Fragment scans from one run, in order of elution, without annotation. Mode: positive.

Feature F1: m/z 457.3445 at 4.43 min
mz=457.3452 height=1000; mz=455.3258 height=13; mz=439.3198 height=14; mz=418.2908 height=16; mz=375.2599 height=28; mz=374.2545 height=133; mz=373.2595 height=86; mz=372.2582 height=227; mz=338.2868 height=13; mz=337.2835 height=82; mz=336.2796 height=206; mz=135.0919 height=12; mz=119.0619 height=10; mz=95.0553 height=13

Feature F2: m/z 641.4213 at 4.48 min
mz=639.3173 height=903; mz=566.2858 height=289; mz=558.4399 height=238; mz=345.2312 height=569; mz=221.1157 height=278; mz=215.1272 height=279; mz=199.1293 height=226; mz=173.1122 height=405; mz=159.0574 height=287; mz=157.0764 height=237; mz=149.0733 height=455; mz=147.0576 height=470; mz=119.0572 height=289; mz=109.0727 height=1000

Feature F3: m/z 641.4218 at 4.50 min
mz=639.3203 height=1000; mz=566.2870 height=291; mz=565.2769 height=154; mz=345.2283 height=354; mz=215.1247 height=139; mz=199.1305 height=167; mz=197.1118 height=203; mz=157.0795 height=227; mz=149.0718 height=374; mz=147.0573 height=338; mz=143.0616 height=150; mz=121.0745 height=159; mz=119.0593 height=170; mz=109.0728 height=743

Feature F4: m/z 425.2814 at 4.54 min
mz=425.2806 height=1000; mz=423.2924 height=25; mz=367.2142 height=49; mz=315.1091 height=75; mz=301.1294 height=78; mz=195.0975 height=26; mz=188.9967 height=50; mz=167.0818 height=25; mz=159.0945 height=25; mz=121.0732 height=30; mz=114.1010 height=93; mz=109.0714 height=25; mz=105.0410 height=26; mz=95.0564 height=28

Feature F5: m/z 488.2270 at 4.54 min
mz=488.2289 height=71; mz=486.3801 height=313; mz=485.3773 height=633; mz=452.2491 height=80; mz=410.2187 height=36; mz=409.2206 height=82; mz=408.2183 height=670; mz=407.2242 height=286; mz=406.2206 height=1000; mz=372.2399 height=258; mz=371.2455 height=180; mz=370.2423 height=856

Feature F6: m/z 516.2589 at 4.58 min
mz=482.2791 height=62; mz=481.2829 height=48; mz=480.2796 height=207; mz=444.3030 height=35; mz=401.2762 height=48; mz=400.2733 height=285; mz=399.2784 height=260; mz=398.2751 height=1000; mz=362.2974 height=136

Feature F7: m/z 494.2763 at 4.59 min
mz=464.2461 height=50; mz=462.2488 height=62; mz=436.2513 height=116; mz=434.2531 height=166; mz=428.2686 height=116; mz=427.2748 height=104; mz=426.2708 height=395; mz=401.2776 height=52; mz=400.2722 height=279; mz=399.2788 height=263; mz=398.2752 height=1000; mz=362.2972 height=101; mz=162.0904 height=125; mz=102.0619 height=53

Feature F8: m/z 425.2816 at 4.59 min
mz=425.2805 height=1000; mz=367.2167 height=44; mz=316.1171 height=57; mz=315.1088 height=230; mz=301.1252 height=34; mz=186.1288 height=34; mz=167.0821 height=78; mz=161.1111 height=32; mz=149.0033 height=28; mz=115.1027 height=27; mz=114.1008 height=193; mz=109.0729 height=43

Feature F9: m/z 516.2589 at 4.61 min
mz=482.2790 height=50; mz=481.2843 height=50; mz=480.2807 height=192; mz=401.2753 height=48; mz=400.2733 height=294; mz=399.2785 height=246; mz=398.2752 height=1000; mz=362.2977 height=95

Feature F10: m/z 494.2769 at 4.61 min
mz=462.2492 height=59; mz=436.2510 height=127; mz=435.2560 height=50; mz=434.2525 height=171; mz=428.2695 height=138; mz=427.2741 height=103; mz=426.2711 height=413; mz=401.2769 height=50; mz=400.2732 height=312; mz=399.2782 height=260; mz=398.2753 height=1000; mz=362.2976 height=80; mz=162.0905 height=132; mz=102.0625 height=46

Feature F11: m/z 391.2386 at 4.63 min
mz=391.2354 height=63; mz=389.2946 height=52; mz=389.2586 height=68; mz=269.0412 height=33; mz=252.0359 height=126; mz=251.0320 height=1000; mz=233.0204 height=87; mz=225.2053 height=45; mz=174.9942 height=35; mz=153.0476 height=112; mz=149.0002 height=217; mz=95.0188 height=46

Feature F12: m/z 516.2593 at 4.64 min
mz=482.2775 height=50; mz=481.2825 height=41; mz=480.2804 height=179; mz=401.2755 height=50; mz=400.2729 height=280; mz=399.2786 height=271; mz=398.2751 height=1000; mz=362.2974 height=91

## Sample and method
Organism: Moorena bouillonii
Instrument: impact HD
Latitude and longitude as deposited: 10.55 S, 151.04 E
Shrimp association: shrimp
Material: cyanobacterial biomass
Setting: Papua New Guinea
Extract: dichloromethane-methanol (2:1)
Data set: Moorena bouillonii extracts
